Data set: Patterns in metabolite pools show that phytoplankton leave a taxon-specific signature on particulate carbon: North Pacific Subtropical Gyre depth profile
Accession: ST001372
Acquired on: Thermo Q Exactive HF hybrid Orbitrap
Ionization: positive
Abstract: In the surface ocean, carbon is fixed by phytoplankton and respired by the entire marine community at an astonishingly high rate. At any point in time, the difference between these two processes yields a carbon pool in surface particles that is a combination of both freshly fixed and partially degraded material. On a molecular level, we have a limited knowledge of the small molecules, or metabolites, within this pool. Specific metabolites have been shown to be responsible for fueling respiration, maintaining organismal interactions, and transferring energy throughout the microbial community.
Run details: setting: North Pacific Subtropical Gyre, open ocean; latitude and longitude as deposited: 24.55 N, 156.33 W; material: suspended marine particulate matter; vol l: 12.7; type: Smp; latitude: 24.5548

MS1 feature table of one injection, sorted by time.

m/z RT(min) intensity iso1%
250.217 8.55 7.4e4 -
135.117 8.55 6.3e4 -
258.207 8.55 3.7e4 -
111.044 8.55 5.1e5 -
141.047 8.55 3.7e5 12
109.029 8.55 2.8e5 -
115.039 8.55 2.4e5 -
129.055 8.55 2.1e5 -
99.045 8.55 1.9e5 -
126.055 8.55 1.7e5 -
191.180 8.55 1.6e5 12
110.060 8.55 1.3e5 -
145.050 8.55 1.3e5 -
113.060 8.55 1.1e5 -
168.066 8.55 1.1e5 -
130.087 8.55 1.0e5 -
156.991 8.55 1.0e5 -
96.045 8.55 8.9e4 -
153.128 8.55 7.2e4 -
349.195 8.55 5.5e4 24
102.055 8.55 5.0e4 -
98.061 8.55 4.7e4 -
128.071 8.55 4.6e4 -
112.076 8.55 4.1e4 -
186.076 8.55 3.4e4 -
114.055 8.55 3.4e4 -
189.607 8.56 9.4e4 22
209.060 8.56 7.3e4 -
240.196 8.56 4.1e4 -
180.045 8.57 4.3e5 7
111.117 8.57 4.1e5 8
199.988 8.57 3.8e5 5
217.180 8.57 8.2e4 -
111.541 8.57 6.9e4 -
342.159 8.57 4.6e4 -
141.984 8.57 4.4e4 -
197.020 8.57 4.0e4 -
90.508 8.57 3.2e4 -
373.197 8.57 3.5e4 -
372.191 8.57 3.4e4 -
401.306 8.57 3.2e4 -
372.275 8.58 4.4e4 -
401.230 8.59 3.6e4 -
123.046 8.59 3.5e4 -
199.988 8.60 2.8e5 -
356.244 8.60 1.7e5 21
343.227 8.60 1.5e5 22
333.168 8.60 7.1e4 -
396.275 8.60 5.8e4 -
348.259 8.60 5.5e4 29
325.217 8.60 4.7e4 -
209.117 8.60 4.0e4 -
255.123 8.60 3.8e4 -
237.112 8.60 3.5e4 -
599.305 8.60 8.2e4 32
216.096 8.60 6.6e4 -
245.175 8.60 6.2e4 -
593.297 8.60 5.7e4 44
143.011 8.60 5.6e4 -
615.279 8.60 5.1e4 45
317.197 8.60 4.0e4 -
271.003 8.60 3.2e4 -
183.091 8.61 3.4e4 -
412.166 8.62 6.7e4 30
343.154 8.62 3.8e4 -
209.190 8.63 4.3e5 14
109.029 8.63 2.2e5 -
191.180 8.63 1.6e5 -
115.039 8.63 1.4e5 -
173.173 8.63 1.2e5 -
99.045 8.63 1.2e5 -
145.050 8.63 1.1e5 -
250.217 8.63 9.8e4 -
113.024 8.63 8.6e4 -
124.040 8.63 7.1e4 -
406.223 8.63 4.5e4 -
123.046 8.64 3.2e4 -
141.047 8.66 2.5e5 -
111.044 8.66 1.3e5 -
130.087 8.66 1.1e5 -
126.055 8.66 8.4e4 -
110.061 8.66 8.2e4 -
96.045 8.66 7.5e4 -
215.201 8.66 5.1e4 -
132.102 8.66 4.1e4 -
343.296 8.67 2.5e5 18
91.030 8.67 4.7e4 -
201.589 8.67 4.1e4 -
240.232 8.67 4.0e4 -
123.046 8.67 3.7e4 -
111.021 8.67 2.4e5 -
351.217 8.67 8.6e4 26
396.275 8.67 6.1e4 25
181.122 8.67 5.0e4 -
199.988 8.69 2.9e5 -
277.180 8.70 6.3e4 18
123.046 8.70 3.5e4 -
183.081 8.71 3.8e4 -
255.196 8.73 3.2e4 -
172.170 8.73 4.6e5 9
141.047 8.73 2.3e5 -
111.044 8.73 1.7e5 -
113.024 8.73 8.4e4 -
145.050 8.73 7.7e4 -
124.040 8.73 7.6e4 -
109.029 8.73 6.5e4 -
110.060 8.73 6.0e4 -
126.055 8.73 5.9e4 -
96.045 8.73 5.8e4 -
129.055 8.73 5.7e4 -
99.045 8.73 5.1e4 -
115.039 8.73 5.0e4 -
203.201 8.73 4.9e4 -
197.190 8.73 4.3e4 -
123.046 8.73 3.9e4 -
209.043 8.73 3.7e4 -
387.181 8.74 5.6e4 25
432.239 8.74 5.3e4 36
199.988 8.75 2.7e5 -
156.991 8.75 1.0e5 -
91.030 8.75 4.8e4 -
229.180 8.76 3.3e4 -
167.070 8.77 9.9e4 -
111.021 8.77 2.7e5 -
396.275 8.77 7.2e4 25
351.217 8.77 4.0e4 -
345.170 8.77 3.8e4 -
368.244 8.77 3.4e4 -
333.206 8.78 5.0e4 -
172.170 8.79 4.4e5 10
111.044 8.79 2.9e5 -
195.102 8.79 2.1e5 12
110.060 8.79 8.8e4 -
96.045 8.79 8.6e4 -
113.024 8.79 6.8e4 -
109.029 8.79 6.7e4 -
99.045 8.79 5.2e4 -
126.055 8.79 5.0e4 -
98.061 8.79 3.4e4 -
188.564 8.79 8.9e4 -
213.185 8.79 4.4e4 -
123.046 8.79 3.5e4 -
195.175 8.80 3.2e4 -
195.123 8.82 2.4e5 9
156.991 8.82 1.1e5 -
91.030 8.82 5.5e4 -
127.039 8.83 3.3e5 -
199.988 8.83 2.9e5 -
111.021 8.83 2.4e5 -
198.011 8.83 1.5e5 -
241.180 8.83 3.6e4 -
359.291 8.84 5.2e4 -
199.988 8.86 2.9e5 -
183.175 8.86 1.2e5 -
271.227 8.86 7.5e4 -
253.216 8.86 5.9e4 -
201.185 8.86 3.2e4 -
277.180 8.88 8.5e4 -
295.191 8.88 7.2e4 21
358.259 8.88 4.1e4 -
123.046 8.88 3.2e4 -
371.222 8.89 3.8e4 28
351.217 8.90 1.2e5 22
396.275 8.90 5.3e4 30
267.159 8.90 3.9e4 -
199.988 8.91 2.8e5 5
191.180 8.91 4.4e4 -
309.170 8.92 3.7e4 -
199.988 8.93 2.9e5 5
156.991 8.94 1.0e5 -
307.227 8.94 5.7e4 23
216.096 8.94 5.6e4 -
123.046 8.94 4.2e4 -
419.243 8.94 7.2e4 24
136.100 8.94 4.2e4 -
192.096 8.95 4.7e5 10
135.097 8.95 4.6e5 15
359.243 8.95 2.3e5 26
193.102 8.95 1.7e5 15
313.179 8.95 1.3e5 -
134.090 8.95 8.3e4 -
268.180 8.95 8.0e4 -
172.170 8.95 2.4e5 -
141.047 8.95 1.9e5 -
213.185 8.95 1.2e5 10
111.044 8.95 1.2e5 -
307.097 8.95 9.2e4 24
110.060 8.95 6.9e4 -
255.232 8.95 6.4e4 19
96.045 8.95 6.2e4 -
332.280 8.95 4.3e4 -
337.235 8.95 3.4e4 -
231.138 8.96 7.6e4 15
249.149 8.96 4.9e4 -
197.190 8.97 1.2e5 -
156.991 8.97 1.0e5 -
215.201 8.97 5.4e4 -
197.154 8.97 3.3e4 -
183.989 8.97 3.2e4 -
99.045 8.98 3.1e5 -
109.029 8.98 2.7e5 -
129.055 8.98 2.3e5 -
115.039 8.98 1.9e5 -
113.060 8.98 1.3e5 -
113.024 8.98 1.1e5 -
145.050 8.98 1.0e5 -
123.056 8.98 9.9e4 -
177.055 8.98 6.2e4 -
168.066 8.98 6.1e4 -
126.055 8.98 6.0e4 -
125.060 8.98 4.9e4 -
91.030 8.99 5.3e4 -
111.021 9.02 2.3e5 -
291.123 9.02 9.6e4 17
343.191 9.02 3.4e4 -
123.046 9.03 3.7e4 -
315.196 9.03 3.3e4 -
396.275 9.03 4.6e4 25
156.991 9.04 1.0e5 -
249.182 9.05 3.9e4 -
417.228 9.07 9.1e4 27
230.248 9.07 5.7e4 -
299.201 9.07 3.9e4 -
227.201 9.07 3.0e5 14
199.988 9.07 2.7e5 -
327.008 9.07 1.1e5 9
229.216 9.07 6.7e4 -
253.180 9.07 4.8e4 -
183.989 9.07 4.0e4 -
191.180 9.07 3.6e4 -
331.002 9.08 3.6e4 -
319.154 9.08 3.6e4 -
209.154 9.09 6.1e4 -
123.046 9.09 3.4e4 -
254.212 9.09 6.2e4 -
196.152 9.09 5.2e4 -
272.222 9.10 7.6e4 18
214.126 9.10 5.2e4 -
309.170 9.11 8.4e4 23
91.030 9.11 5.2e4 -
111.021 9.11 2.5e5 -
376.260 9.12 2.7e5 21
393.286 9.12 2.2e5 20
421.318 9.12 1.3e5 20
124.544 9.12 6.4e4 -
398.242 9.12 3.8e4 -
199.988 9.13 2.4e5 -
396.275 9.13 1.0e5 24
351.217 9.13 8.1e4 27
498.328 9.13 7.0e4 27
305.211 9.13 6.4e4 23
368.244 9.13 5.8e4 17
167.107 9.13 5.2e4 -
373.199 9.13 4.0e4 -
111.021 9.14 2.5e5 -
199.988 9.15 2.5e5 -
304.691 9.15 6.8e4 -
183.989 9.15 3.7e4 -
141.047 9.16 2.9e5 -
111.044 9.16 2.5e5 -
129.055 9.16 1.6e5 -
115.039 9.16 1.4e5 -
126.055 9.16 1.2e5 -
99.045 9.16 1.2e5 -
145.050 9.16 1.1e5 -
113.060 9.16 1.0e5 -
110.061 9.16 9.9e4 -
130.087 9.16 9.6e4 -
109.029 9.16 7.9e4 12
113.024 9.16 7.4e4 -
96.045 9.16 6.4e4 -
229.216 9.16 5.4e4 -
128.071 9.16 3.9e4 -
98.061 9.16 3.8e4 -
123.046 9.17 3.2e4 -
127.039 9.20 2.5e5 -
141.047 9.20 2.3e5 -
111.044 9.20 5.7e4 -
126.055 9.20 4.4e4 -
137.065 9.20 3.9e4 -
371.222 9.20 7.2e4 24
353.211 9.20 6.3e4 30
91.030 9.20 5.5e4 -
228.612 9.20 5.2e4 -
208.099 9.21 1.9e5 21
417.228 9.21 1.4e5 29
399.217 9.21 3.8e4 -
390.137 9.21 3.4e4 -
216.096 9.22 4.6e4 -
321.243 9.22 3.5e4 -
199.988 9.23 2.5e5 -
123.046 9.24 4.3e4 -
91.030 9.26 5.7e4 -
618.328 9.26 4.8e4 37
623.284 9.26 4.8e4 42
186.185 9.27 3.2e5 11
351.217 9.28 1.2e5 22
333.206 9.28 2.6e5 21
111.021 9.28 2.5e5 -
396.275 9.28 5.6e4 27
373.199 9.28 4.6e4 -
305.211 9.28 4.0e4 -
199.988 9.30 2.5e5 6
447.238 9.30 3.7e4 27
91.030 9.30 6.1e4 -
267.196 9.30 3.3e4 -
199.988 9.32 2.6e5 6
229.216 9.32 4.1e4 -
321.243 9.33 4.0e4 -
123.046 9.34 3.7e4 -
419.243 9.35 3.4e5 29
436.270 9.35 1.2e5 25
401.233 9.35 9.9e4 32
227.201 9.35 5.2e4 -
441.225 9.35 3.9e4 -
226.180 9.35 3.6e4 -
290.639 9.35 3.4e4 -
273.185 9.36 5.6e4 -
243.196 9.37 5.7e4 -
111.021 9.40 2.4e5 -
173.030 9.41 6.2e4 -
99.014 9.41 3.2e4 -
325.217 9.43 3.3e4 -
199.988 9.44 2.4e5 6
301.180 9.45 7.9e4 22
91.030 9.45 5.6e4 -
288.290 9.46 5.1e4 -
355.227 9.48 3.3e5 24
199.988 9.48 2.5e5 -
290.639 9.48 2.0e5 36
327.232 9.48 1.4e5 26
373.238 9.48 7.1e4 30
442.259 9.48 5.4e4 31
91.030 9.48 5.0e4 -
298.625 9.48 4.4e4 33
321.243 9.49 4.2e4 -
239.128 9.49 2.7e5 15
317.173 9.49 5.4e4 -
295.191 9.49 4.4e4 -
221.117 9.49 4.3e4 -
340.249 9.49 3.6e4 -
301.199 9.50 3.3e4 -
91.030 9.52 5.7e4 -
123.046 9.52 4.1e4 -
112.018 9.53 4.4e5 -
131.534 9.53 4.0e5 -
401.233 9.53 2.2e5 28
132.531 9.53 1.7e5 -
111.522 9.53 9.4e4 -
113.017 9.53 7.0e4 16
184.986 9.53 6.0e4 -
90.507 9.53 4.7e4 -
132.035 9.53 4.2e4 -
215.983 9.53 4.0e4 -
183.989 9.53 3.2e4 -
417.228 9.53 6.2e4 29
313.235 9.54 3.7e4 -
335.279 9.55 4.2e4 -
352.306 9.55 4.4e4 -
216.096 9.57 4.0e4 -
291.253 9.57 3.7e4 -
91.030 9.57 5.4e4 -
297.243 9.58 5.0e4 21
111.044 9.60 3.3e5 -
141.047 9.60 1.9e5 -
110.060 9.60 1.2e5 -
96.045 9.60 9.6e4 -
436.270 9.60 9.6e4 26
288.290 9.60 8.6e4 19
126.055 9.60 6.2e4 -
130.087 9.60 5.7e4 -
113.024 9.60 5.5e4 -
143.034 9.60 5.4e4 -
124.040 9.60 4.7e4 -
112.076 9.60 3.8e4 -
99.045 9.60 3.5e4 -
272.259 9.60 3.4e4 -
128.071 9.60 3.4e4 -
137.065 9.60 3.3e4 -
373.238 9.61 6.2e4 -
251.164 9.61 1.1e5 -
229.086 9.61 3.4e4 -
111.021 9.62 2.7e5 -
227.201 9.62 7.9e4 -
556.370 9.62 5.3e4 32
216.096 9.63 3.8e4 -
322.243 9.63 3.7e4 -
123.046 9.63 3.4e4 -
91.030 9.63 5.4e4 -
199.988 9.65 2.6e5 -
216.094 9.66 3.9e4 -
257.154 9.67 7.2e4 22
275.164 9.67 6.9e4 16
273.185 9.67 6.0e4 -
123.046 9.68 4.0e4 -
91.030 9.69 5.6e4 -
269.209 9.69 3.4e4 -
253.235 9.69 3.3e4 -
111.021 9.70 2.5e5 -
123.049 9.71 2.5e5 -
